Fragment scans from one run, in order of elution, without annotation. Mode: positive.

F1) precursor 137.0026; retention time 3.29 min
125.012(3); 120.966(3); 116.005(9); 113.021(3); 108.010(3); 107.001(3)
104.015(43); 102.956(3); 100.990(3); 99.006(6); 97.004(12); 96.000(94)
95.084(5); 95.009(100); 92.986(2); 89.935(2); 88.001(7); 87.928(3)
86.991(63); 86.003(37); 79.020(6); 77.988(24); 77.902(5); 76.034(3)
74.973(6); 74.012(3); 69.988(3)

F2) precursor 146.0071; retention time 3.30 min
136.915(8); 134.920(25); 133.912(8); 125.998(9); 125.962(8); 125.012(15)
123.930(7); 118.926(17); 116.978(12); 116.003(20); 107.970(9); 106.998(9)
104.015(71); 100.880(10); 95.998(62); 95.010(77); 88.969(10); 87.990(14)
87.928(10); 86.992(100); 86.003(77); 80.057(8); 79.021(10); 77.984(25)
76.997(10); 72.936(10); 71.927(16); 70.956(17)

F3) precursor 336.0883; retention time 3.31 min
336.088(100); 334.074(8); 309.101(15); 308.092(69); 306.081(4); 293.067(8)
292.064(14); 290.082(9); 280.098(13); 278.082(21); 275.988(8); 275.059(8)
264.068(5); 262.073(4); 257.975(7); 250.087(10); 237.064(4); 235.067(11)
233.056(4); 215.986(42); 207.075(5); 200.965(5); 197.976(43); 179.965(13)
155.982(18); 137.970(20); 119.961(24); 101.950(39)

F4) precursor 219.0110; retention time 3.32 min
219.012(16); 211.031(6); 203.980(6); 195.002(4); 178.943(5); 176.978(7)
165.987(5); 161.051(3); 161.002(4); 159.008(100); 158.955(8); 152.971(12)
148.939(4); 145.976(5); 143.981(34); 143.934(10); 141.956(3); 141.072(4)
140.995(13); 116.005(6); 115.018(4); 108.983(4); 106.071(4); 105.069(4)
99.003(3); 97.008(16); 96.926(5); 78.995(11)

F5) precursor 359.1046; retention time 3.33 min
332.111(20); 331.109(100); 327.078(2); 300.086(9); 299.082(73); 297.056(2)
272.089(7); 271.086(36); 270.078(8); 269.066(2); 243.092(13); 242.088(6)
217.086(4); 216.085(2)

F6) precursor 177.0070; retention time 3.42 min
147.006(7); 146.012(3); 126.008(7); 125.012(13); 118.996(2); 118.003(7)
117.004(9); 116.969(2); 116.006(23); 108.996(6); 107.997(7); 107.000(2)
106.011(2); 105.011(12); 104.014(49); 98.991(3); 96.997(10); 96.006(26)
95.009(100); 87.998(13); 86.994(13); 86.002(18); 77.986(2); 75.989(2)

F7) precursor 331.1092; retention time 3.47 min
331.108(58); 317.093(51); 316.749(4); 304.120(9); 303.113(100); 302.106(8)
300.698(5); 299.081(11); 287.057(5); 286.112(6); 286.085(5); 275.109(8)
274.084(22); 272.097(6); 271.088(40); 257.084(5); 255.091(9); 247.093(7)
246.093(4); 244.099(15); 243.092(95); 242.083(12); 218.043(5); 217.081(6)
167.073(6); 159.081(5); 150.034(4); 133.035(5)

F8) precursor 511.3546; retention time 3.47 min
511.355(100); 400.231(3); 399.230(15); 340.208(5); 339.207(37); 328.213(3)
327.208(16); 321.196(2); 311.211(1); 280.168(1); 262.163(2); 255.151(1)
238.124(2); 222.124(1); 220.113(2); 210.129(2); 208.111(1); 197.121(1)
194.101(1); 182.097(1); 172.113(1); 168.103(1); 166.125(1); 162.093(1)
159.099(1); 158.098(11); 157.091(1); 138.093(1)

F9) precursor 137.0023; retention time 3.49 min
126.008(3); 125.012(4); 116.006(19); 113.027(5); 107.944(2); 106.999(5)
105.008(7); 104.014(51); 102.914(4); 99.004(5); 97.004(13); 95.998(67)
95.009(100); 94.919(3); 87.981(6); 87.930(5); 87.864(3); 86.992(79)
86.970(3); 86.039(3); 86.003(31); 82.007(3); 79.021(3); 77.986(20)
76.998(15); 74.960(2)

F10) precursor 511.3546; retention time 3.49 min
511.354(100); 400.228(6); 399.228(16); 340.208(7); 339.208(31); 328.210(6)
327.207(17); 321.194(4); 280.169(2); 267.153(2); 228.143(2); 226.162(2)
223.125(2); 220.112(5); 212.109(1); 199.115(1); 197.106(2); 184.112(3)
183.098(2); 170.098(2); 168.099(3); 160.078(1); 159.095(3); 158.097(10)
157.090(1); 144.084(2); 122.058(1); 110.061(1)

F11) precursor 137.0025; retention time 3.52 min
125.013(5); 118.948(6); 116.008(3); 108.996(4); 105.009(4); 104.015(52)
102.959(3); 99.006(3); 97.004(9); 95.999(72); 95.009(100); 87.998(14)
87.981(3); 87.933(10); 86.991(95); 86.003(41); 78.981(8); 77.988(30)
76.998(8); 73.979(5)

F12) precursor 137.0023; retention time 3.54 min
125.010(5); 116.006(12); 112.964(2); 108.013(9); 107.001(5); 104.015(43)
102.956(2); 101.994(3); 99.999(6); 99.007(4); 97.005(4); 95.999(49)
95.010(100); 89.089(3); 87.930(2); 87.096(3); 86.992(66); 86.960(4)
86.003(37); 85.962(4); 77.988(28); 76.998(6)

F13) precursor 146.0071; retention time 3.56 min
137.929(7); 135.921(14); 134.917(7); 131.904(8); 125.010(16); 118.973(11)
117.909(6); 116.062(8); 116.009(23); 108.958(12); 107.952(7); 106.927(7)
105.009(10); 104.010(28); 100.942(10); 96.000(41); 95.008(100); 94.924(9)
90.946(70); 88.972(21); 88.952(11); 86.992(62); 85.998(19); 80.013(12)
78.015(8); 76.998(9); 74.934(8); 72.936(30)

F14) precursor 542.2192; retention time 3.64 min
542.220(100); 322.102(4); 321.099(20); 320.092(55); 318.078(3); 292.097(3)
189.043(2); 149.061(2)

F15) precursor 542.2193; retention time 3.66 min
542.220(100); 484.177(2); 347.115(2); 322.097(4); 321.096(22); 320.092(74)
319.084(2); 318.076(6); 293.104(1); 292.096(4); 291.089(3); 189.045(3)
163.041(2); 149.061(2)

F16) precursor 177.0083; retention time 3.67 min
147.005(4); 146.009(4); 126.007(10); 125.012(12); 120.964(3); 117.999(5)
117.155(2); 117.004(12); 116.005(16); 110.991(4); 109.987(5); 108.996(11)
107.986(2); 105.012(9); 104.014(59); 97.000(10); 96.008(21); 95.987(6)
95.009(100); 91.056(4); 87.996(3); 86.993(15); 86.003(26); 77.989(5)
76.992(4); 75.109(2)

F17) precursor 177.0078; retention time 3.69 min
147.008(12); 127.008(7); 126.009(5); 125.012(16); 120.957(3); 119.051(3)
118.978(2); 118.000(14); 117.005(16); 116.006(30); 108.995(8); 106.010(3)
105.013(11); 104.014(37); 102.953(2); 97.993(2); 97.006(8); 96.006(25)
95.066(2); 95.009(100); 91.054(5); 87.002(8); 86.991(6); 86.003(45)
78.989(2); 77.986(10); 76.998(6); 72.989(2)

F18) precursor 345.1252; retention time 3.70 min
345.124(100); 318.104(3); 314.101(9); 313.100(31); 312.098(5); 302.070(9)
296.090(11); 295.091(16); 295.061(4); 286.110(10); 285.101(26); 285.058(3)
284.098(38); 271.085(9); 270.080(8); 268.079(5); 267.092(9); 266.081(7)
257.109(4); 256.098(6); 255.100(4); 242.086(3); 241.083(3); 240.083(5)
169.077(6); 144.946(3); 143.063(3); 79.021(3)

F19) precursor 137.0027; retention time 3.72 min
129.993(3); 125.010(5); 116.009(14); 110.016(3); 108.011(3); 105.006(2)
104.013(53); 103.978(2); 102.949(3); 99.999(2); 97.003(14); 95.999(68)
95.952(3); 95.010(86); 89.005(4); 87.992(3); 87.929(6); 86.993(100)
86.004(23); 79.019(3); 78.995(3); 78.016(4); 77.987(55); 76.995(3)

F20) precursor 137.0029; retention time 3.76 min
125.010(5); 120.960(4); 118.914(4); 113.020(6); 107.000(6); 105.012(6)
104.014(51); 103.985(5); 102.952(5); 101.995(5); 97.004(5); 96.981(7)
95.999(98); 95.009(77); 88.003(8); 86.992(100); 86.956(7); 86.002(50)
85.986(7); 79.016(4); 78.993(14); 78.043(4); 78.013(6); 77.987(35)
77.941(12); 76.997(8); 76.935(4); 74.882(12)

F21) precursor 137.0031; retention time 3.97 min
127.004(5); 116.083(5); 108.011(7); 104.016(30); 102.954(17); 100.003(5)
99.005(3); 97.082(3); 97.028(5); 97.005(10); 96.000(88); 95.009(97)
87.985(7); 87.063(4); 86.992(100); 86.001(36); 77.986(17); 76.994(9)
69.998(5)

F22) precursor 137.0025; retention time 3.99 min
119.917(6); 117.017(6); 116.007(38); 109.987(17); 105.984(3); 105.004(8)
104.015(36); 95.998(100); 95.078(4); 95.009(82); 87.990(15); 86.992(66)
86.004(17); 77.987(19); 72.942(10)

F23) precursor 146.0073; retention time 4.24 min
137.949(26); 136.920(69); 134.934(46); 126.969(24); 125.009(18); 122.964(10)
122.925(21); 104.015(74); 97.005(32); 96.000(100); 95.009(62); 86.002(39)

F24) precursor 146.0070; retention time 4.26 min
116.007(60); 105.905(19); 104.018(100); 100.942(12); 98.964(20); 95.979(21)
95.010(25); 86.993(42); 82.936(23); 71.920(17); 70.926(28)

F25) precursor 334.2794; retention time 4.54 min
274.987(6); 274.831(6); 257.272(22); 256.860(3); 256.264(100); 228.968(5)
220.948(3); 197.969(5); 195.960(5); 187.075(6); 181.897(4); 163.988(8)
158.961(8); 155.938(9); 155.845(4); 154.004(7); 152.964(8); 139.925(4)
137.972(6); 136.929(7); 119.967(7); 102.091(10); 101.949(10); 97.098(6)
95.011(3); 80.023(6); 79.022(26); 79.005(5)

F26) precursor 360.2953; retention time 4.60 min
347.108(8); 330.106(7); 329.091(21); 300.877(24); 290.897(23); 283.279(21)
282.281(67); 272.883(13); 270.884(12); 265.256(10); 256.893(8); 254.888(6)
230.088(9); 227.850(9); 195.068(7); 171.908(7); 156.955(11); 155.957(16)
154.948(25); 153.958(18); 140.932(7); 139.918(12); 122.942(6); 121.105(8)
111.119(8); 95.084(13); 91.049(7); 79.019(100)

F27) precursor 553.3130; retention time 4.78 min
476.303(4); 475.299(37); 475.244(3); 420.239(14); 420.195(2); 419.234(55)
364.173(8); 363.171(91); 356.071(3); 355.064(6); 308.113(7); 307.109(52)
303.016(2); 300.066(3); 299.061(9); 285.009(4); 253.050(3); 252.051(8)
251.047(100); 226.051(4); 225.043(11); 223.068(4); 175.014(4); 147.120(2)
91.053(4); 79.021(7)

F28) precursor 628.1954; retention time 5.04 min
445.121(10); 430.094(6); 429.090(12); 373.089(12); 372.104(16); 371.102(49)
359.028(17); 356.071(31); 355.070(100); 303.022(8); 301.056(7); 300.064(21)
299.061(96); 297.083(16); 287.006(6); 286.009(10); 285.009(56); 283.033(14)
281.053(11); 266.999(12); 227.040(10); 226.044(14); 225.044(86); 223.065(56)
167.058(18); 149.045(7); 91.058(24); 73.046(21)

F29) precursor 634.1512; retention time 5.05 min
634.152(100); 632.629(1); 605.919(1); 589.026(1); 582.129(1); 569.692(2)
513.063(1); 427.099(1); 425.879(1); 397.178(1); 376.090(1); 374.154(1)
374.094(3); 373.094(1); 358.108(1); 357.039(1); 349.837(1); 336.100(1)
316.821(1); 303.055(2); 289.009(1); 284.015(1); 256.905(1); 227.045(7)
225.937(1); 152.039(2); 92.060(1); 71.085(1)

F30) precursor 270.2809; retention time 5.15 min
270.283(100); 252.273(12); 252.126(9); 241.093(7); 191.990(5); 189.999(4)
166.986(5); 151.931(7); 137.927(5); 135.966(6); 130.968(6); 98.095(8)
84.080(9)

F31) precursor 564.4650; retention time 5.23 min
564.463(30); 546.456(7); 369.311(2); 368.312(11); 322.313(26); 310.313(9)
299.312(6); 298.311(34); 283.320(15); 283.283(3); 282.315(100); 282.280(10)
281.304(4); 266.283(3); 188.917(2); 119.086(4); 105.072(2); 81.072(2)

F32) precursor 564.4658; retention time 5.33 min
564.464(100); 547.454(12); 546.450(33); 529.451(6); 507.324(11); 418.344(6)
368.316(33); 328.358(6); 327.342(11); 324.324(13); 311.312(9); 310.316(21)
309.321(6); 308.142(10); 300.326(8); 299.318(30); 298.308(37); 283.315(10)
282.317(89); 282.283(40); 205.149(7); 184.888(9); 156.109(6); 144.066(9)
142.960(7); 119.082(7); 105.071(14); 90.979(10)

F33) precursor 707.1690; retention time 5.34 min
707.171(100); 678.563(1); 433.089(1); 374.098(1); 372.104(1); 371.153(1)
359.065(1); 358.069(1); 357.076(1); 302.054(1); 301.056(2); 299.060(2)
241.093(1); 228.020(1); 227.042(1); 225.059(1); 224.069(1); 223.067(1)
167.059(1); 165.084(1); 107.965(1); 91.057(2)

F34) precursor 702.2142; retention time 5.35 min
445.120(20); 430.086(10); 429.090(47); 372.099(13); 371.101(73); 360.026(12)
359.029(48); 357.067(13); 356.072(24); 355.069(92); 303.018(10); 300.062(25)
299.061(100); 297.083(23); 286.010(14); 285.009(55); 283.030(16); 281.052(16)
268.976(9); 267.002(11); 226.044(18); 225.045(94); 223.064(56); 207.033(9)
167.057(32); 149.046(14); 91.057(40); 73.046(19)

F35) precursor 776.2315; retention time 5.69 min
503.103(8); 446.124(9); 445.118(19); 430.097(8); 429.087(40); 373.085(11)
372.101(19); 371.104(46); 360.029(23); 359.030(54); 357.068(8); 356.070(27)
355.070(84); 301.062(10); 300.065(12); 299.062(100); 286.013(11); 285.009(71)
281.052(26); 267.002(11); 226.048(12); 225.044(55); 224.065(8); 223.065(39)
167.055(22); 149.047(16); 91.058(38); 73.047(16)

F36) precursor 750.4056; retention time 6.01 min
712.383(4); 711.384(34); 710.387(38); 709.385(100); 695.349(3); 694.351(6)
693.356(11); 653.318(3); 637.295(3); 387.210(3); 331.145(4)

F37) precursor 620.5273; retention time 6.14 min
620.526(100); 603.530(7); 602.512(23); 573.499(2); 556.513(5); 426.384(3)
425.384(6); 424.381(18); 408.386(3); 380.389(10); 355.379(6); 354.373(27)
340.385(4); 339.384(18); 338.377(60); 204.232(3); 190.103(2); 161.137(2)
148.986(2); 144.066(9); 135.082(3); 130.053(3); 105.068(4); 101.023(2)
100.074(5); 93.070(4); 91.056(2); 71.085(4)

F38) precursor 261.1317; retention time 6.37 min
261.133(100); 251.907(5); 246.902(4); 238.003(5); 228.897(8); 227.143(4)
194.007(6); 190.986(5); 190.966(6); 189.005(4); 176.001(14); 170.990(12)
170.967(7); 157.962(5); 154.947(17); 152.953(3); 147.078(8); 145.067(4)
133.974(9); 124.934(7); 116.973(12); 110.958(4); 105.072(13); 103.060(7)
102.945(5); 92.944(8); 91.966(6); 76.931(6)

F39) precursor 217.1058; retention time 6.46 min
217.105(100); 160.101(7); 141.924(4); 118.077(11); 80.947(20)

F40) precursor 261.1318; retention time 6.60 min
261.131(100); 245.147(3); 238.873(3); 237.993(3); 233.876(3); 228.892(2)
204.114(8); 194.011(4); 189.093(3); 189.001(3); 170.997(8); 162.977(2)
162.092(5); 156.959(3); 154.945(12); 152.951(3); 147.068(3); 145.069(3)
144.990(4); 135.078(4); 132.059(3); 131.087(5); 131.051(6); 115.963(2)
107.048(5); 106.033(3); 79.050(8)

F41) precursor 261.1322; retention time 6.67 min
261.131(100); 246.908(4); 233.904(9); 228.894(3); 210.889(6); 205.125(4)
203.108(3); 194.015(14); 189.095(3); 189.010(3); 177.008(4); 175.999(4)
174.947(4); 172.991(4); 172.957(6); 170.998(7); 153.991(4); 152.992(3)
148.080(4); 141.071(3); 136.073(3); 124.939(8); 122.942(6); 122.062(4)
116.973(6); 106.046(5); 105.036(3); 104.908(6)

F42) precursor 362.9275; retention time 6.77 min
316.889(11); 316.221(9); 307.091(10); 302.264(7); 301.672(8); 298.883(8)
296.095(7); 295.090(7); 288.887(13); 287.051(11); 284.088(8); 270.882(5)
227.066(9); 226.953(100); 195.971(10); 195.135(8); 192.857(9); 161.064(11)
158.970(71); 155.958(16); 149.992(16); 91.980(5); 90.976(91)

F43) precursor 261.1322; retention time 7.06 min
261.132(100); 246.901(4); 238.880(5); 233.897(2); 228.896(3); 217.073(2)
194.016(11); 176.035(4); 176.001(3); 170.995(5); 164.097(4); 163.984(4)
156.964(2); 152.990(2); 132.060(2); 111.094(3); 109.052(5); 105.068(2)
103.053(5); 91.052(11); 90.976(3)

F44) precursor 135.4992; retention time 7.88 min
130.939(13); 126.969(12); 124.895(14); 121.910(9); 118.994(13); 118.905(13)
116.997(14); 116.918(16); 116.892(13); 116.008(23); 113.019(19); 108.960(48)
106.926(10); 104.013(85); 102.953(9); 100.941(9); 96.012(19); 95.997(34)
95.010(59); 90.947(100); 88.963(9); 87.998(20); 87.906(6); 86.995(54)
77.988(15); 76.998(28); 72.935(82); 72.920(19)

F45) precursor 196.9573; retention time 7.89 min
196.958(9); 190.964(12); 187.000(5); 181.939(6); 174.996(7); 173.967(6)
168.995(6); 168.969(10); 156.987(6); 156.939(7); 155.978(6); 155.023(8)
152.967(50); 150.953(15); 140.933(7); 138.995(7); 138.937(7); 136.917(8)
134.956(100); 119.966(7); 101.950(18); 100.940(8); 97.970(8); 97.004(9)
90.948(15); 79.019(14); 74.931(14); 72.931(6)

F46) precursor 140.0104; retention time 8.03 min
135.969(6); 128.994(3); 125.973(7); 125.893(5); 125.003(4); 124.967(24)
123.975(3); 122.990(3); 122.968(6); 119.012(9); 111.994(4); 110.009(5)
109.977(7); 107.000(4); 105.966(4); 102.004(4); 99.003(47); 97.007(100)
95.031(7); 95.010(6); 89.988(4); 88.991(4); 87.990(5); 86.996(5)
80.992(6); 79.020(3); 78.995(13); 70.019(4)

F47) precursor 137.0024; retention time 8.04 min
125.011(12); 120.963(9); 118.954(4); 116.909(4); 116.007(42); 112.146(4)
109.989(2); 109.029(3); 104.015(65); 102.955(3); 99.008(3); 98.005(2)
97.003(8); 95.998(99); 95.009(78); 93.023(3); 90.947(3); 87.996(17)
87.928(11); 87.050(3); 86.992(100); 86.103(3); 86.002(36); 79.016(2)
78.987(3); 77.987(30); 76.998(10); 71.990(4)

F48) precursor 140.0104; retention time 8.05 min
138.035(5); 132.007(4); 127.951(5); 127.001(4); 126.005(4); 125.974(8)
125.956(5); 125.002(15); 124.966(41); 122.972(7); 120.993(5); 119.014(7)
117.014(8); 115.017(3); 111.935(4); 109.000(4); 104.962(6); 101.994(6)
100.004(3); 99.003(85); 97.008(100); 90.986(4); 89.991(12); 88.992(18)
80.991(13); 79.017(5); 78.996(58)

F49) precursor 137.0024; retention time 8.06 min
125.012(7); 116.006(20); 107.003(5); 105.016(4); 104.015(42); 100.985(4)
97.003(11); 95.999(78); 95.009(100); 89.963(2); 87.925(6); 86.992(78)
86.003(36); 85.898(3); 80.010(2); 77.987(28); 76.998(5); 74.968(3)
72.935(2); 69.991(5)

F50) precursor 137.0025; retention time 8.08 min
125.012(10); 116.994(6); 116.007(23); 109.987(5); 108.998(2); 107.991(4)
107.001(3); 105.009(5); 104.015(51); 100.989(3); 99.007(5); 97.004(19)
96.130(3); 95.998(86); 95.905(3); 95.059(3); 95.009(100); 94.980(4)
90.933(3); 88.999(3); 88.003(4); 86.991(95); 86.003(27); 85.924(2)
77.988(18); 76.997(3); 74.012(3); 72.938(3)

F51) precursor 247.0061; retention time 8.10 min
204.940(5); 189.916(7); 187.931(4); 187.004(63); 186.928(47); 173.902(2)
171.973(3); 171.905(39); 168.992(31); 168.919(19); 167.000(2); 161.998(2)
159.008(100); 153.894(20); 145.925(2); 143.984(29); 143.013(31); 140.997(26)
134.922(3); 125.971(5); 125.002(19); 123.929(2); 109.979(3); 99.005(3)
97.007(4); 90.903(6)

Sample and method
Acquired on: Maxis II HD Bruker q-TOF
Study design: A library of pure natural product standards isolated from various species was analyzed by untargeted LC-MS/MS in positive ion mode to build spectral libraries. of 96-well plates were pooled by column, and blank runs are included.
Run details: run type: standard
Title: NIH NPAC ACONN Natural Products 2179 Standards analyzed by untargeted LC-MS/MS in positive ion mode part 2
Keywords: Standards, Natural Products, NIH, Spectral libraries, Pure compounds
